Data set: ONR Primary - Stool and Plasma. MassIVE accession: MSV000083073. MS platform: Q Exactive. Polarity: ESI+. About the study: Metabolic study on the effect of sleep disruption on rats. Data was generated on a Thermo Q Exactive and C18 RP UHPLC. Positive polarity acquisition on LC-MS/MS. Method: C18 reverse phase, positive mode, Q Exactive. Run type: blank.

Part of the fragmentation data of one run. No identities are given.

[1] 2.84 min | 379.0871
83.0108 ... 23
95.0107 ... 50
96.0187 ... 56
97.0265 ... 64
113.0212 ... 53
114.0293 ... 17
125.0213 ... 41
127.0369 ... 33
128.0445 ... 18
139.0365 ... 15
141.0523 ... 54
155.0314 ... 10
157.0475 ... 42
158.0552 ... 9
169.0471 ... 100
186.0501 ... 14
216.0271 ... 10
379.0881 ... 17

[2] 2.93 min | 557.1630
66.9244 ... 5
136.1021 ... 6
153.8280 ... 6
280.1911 ... 6
412.7268 ... 8
539.1151 ... 22
557.1660 ... 100

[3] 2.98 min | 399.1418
202.0596 ... 21
273.9327 ... 4
399.1418 ... 100

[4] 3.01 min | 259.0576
50.5418 ... 4
71.3490 ... 5
73.4845 ... 5
141.0714 ... 8
259.0577 ... 100

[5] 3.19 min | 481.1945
50.9094 ... 3
137.0598 ... 15
287.1356 ... 30
329.1475 ... 12
481.1946 ... 100

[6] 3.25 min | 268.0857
171.0326 ... 3
177.0548 ... 6
189.0436 ... 6
209.0495 ... 4
227.0588 ... 41
228.0636 ... 3
245.0696 ... 100
245.0950 ... 5
246.0730 ... 4
254.0548 ... 3
263.0799 ... 62
268.0843 ... 4

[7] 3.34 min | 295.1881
50.0351 ... 2
81.0339 ... 6
151.0391 ... 13
205.0505 ... 4
218.1804 ... 4
249.0781 ... 4
281.7100 ... 4
295.1880 ... 100

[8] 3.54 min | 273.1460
92.1200 ... 4
111.0079 ... 6
147.0439 ... 12
153.0183 ... 8
165.8365 ... 5
189.0552 ... 8
204.0463 ... 5
214.2664 ... 5
273.1458 ... 100

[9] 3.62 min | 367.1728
69.0930 ... 4
158.1534 ... 4
159.9744 ... 4
273.1263 ... 5
367.1718 ... 100

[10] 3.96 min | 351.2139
52.0730 ... 3
63.0050 ... 4
71.0861 ... 5
291.0642 ... 9
308.0673 ... 13
314.6890 ... 5
319.0612 ... 6
323.0903 ... 6
346.9618 ... 5
351.2137 ... 100

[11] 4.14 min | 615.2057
85.0290 ... 6
133.0650 ... 7
153.0185 ... 4
161.0596 ... 38
177.0544 ... 8
178.0621 ... 16
193.0858 ... 32
215.0681 ... 7
259.0785 ... 6
270.0530 ... 3
315.0496 ... 10
316.0571 ... 6
323.0895 ... 3
329.0651 ... 19
331.0808 ... 100
332.0841 ... 9
451.1566 ... 16
615.2012 ... 7

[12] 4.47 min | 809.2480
51.9374 ... 5
61.0920 ... 5
120.0574 ... 7
127.1579 ... 7
147.0439 ... 100
171.0691 ... 8
195.1873 ... 7
221.0802 ... 21
323.0922 ... 17
545.3000 ... 8

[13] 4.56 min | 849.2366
147.0440 ... 100
221.0806 ... 66
243.0627 ... 23
261.0731 ... 6

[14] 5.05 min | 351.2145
67.0552 ... 8
71.0864 ... 5
81.0704 ... 6
148.1315 ... 4
161.1312 ... 7
207.8434 ... 5
259.2047 ... 7
277.2173 ... 6
308.0676 ... 8
319.0959 ... 6
323.0918 ... 9
346.6839 ... 7
351.2146 ... 100

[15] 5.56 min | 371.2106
61.8947 ... 5
70.9635 ... 6
114.0476 ... 6
147.0441 ... 62
155.1747 ... 6
166.1466 ... 6
181.0503 ... 11
228.2073 ... 7
259.1216 ... 12
268.2633 ... 100
269.2665 ... 8
332.9223 ... 6
353.1972 ... 7
371.2100 ... 9

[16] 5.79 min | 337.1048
101.0591 ... 5
337.1038 ... 100

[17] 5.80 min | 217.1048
157.0260 ... 22
217.1042 ... 100

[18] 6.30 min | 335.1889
56.9655 ... 7
138.0063 ... 4
317.1790 ... 38
335.1888 ... 100

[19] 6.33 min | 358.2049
56.9657 ... 3
317.1788 ... 32
335.1892 ... 100
336.1930 ... 9
353.2004 ... 24
358.2057 ... 6

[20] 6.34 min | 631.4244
317.1782 ... 22
335.1889 ... 100
336.1927 ... 11
353.2004 ... 28
358.2053 ... 4

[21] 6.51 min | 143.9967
56.9656 ... 16
60.9584 ... 3
62.9297 ... 4
70.0132 ... 12
79.0185 ... 100
84.9603 ... 68
88.0237 ... 94
97.0080 ... 3
97.0291 ... 10
100.1124 ... 3
102.9707 ... 17
120.0238 ... 4
120.9650 ... 3
120.9813 ... 7
121.9664 ... 33
122.0194 ... 36
134.0125 ... 5

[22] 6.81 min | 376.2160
84.8811 ... 4
132.0937 ... 4
224.1349 ... 5
253.1104 ... 10
317.6738 ... 5
335.1880 ... 27
353.1570 ... 5
353.2000 ... 100
371.2104 ... 16
376.2131 ... 9

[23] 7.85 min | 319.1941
56.9655 ... 10
127.0959 ... 10
259.0040 ... 11
319.1929 ... 100

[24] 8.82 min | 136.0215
94.8997 ... 4
95.0608 ... 8
107.0858 ... 6
109.0766 ... 10
136.0215 ... 100
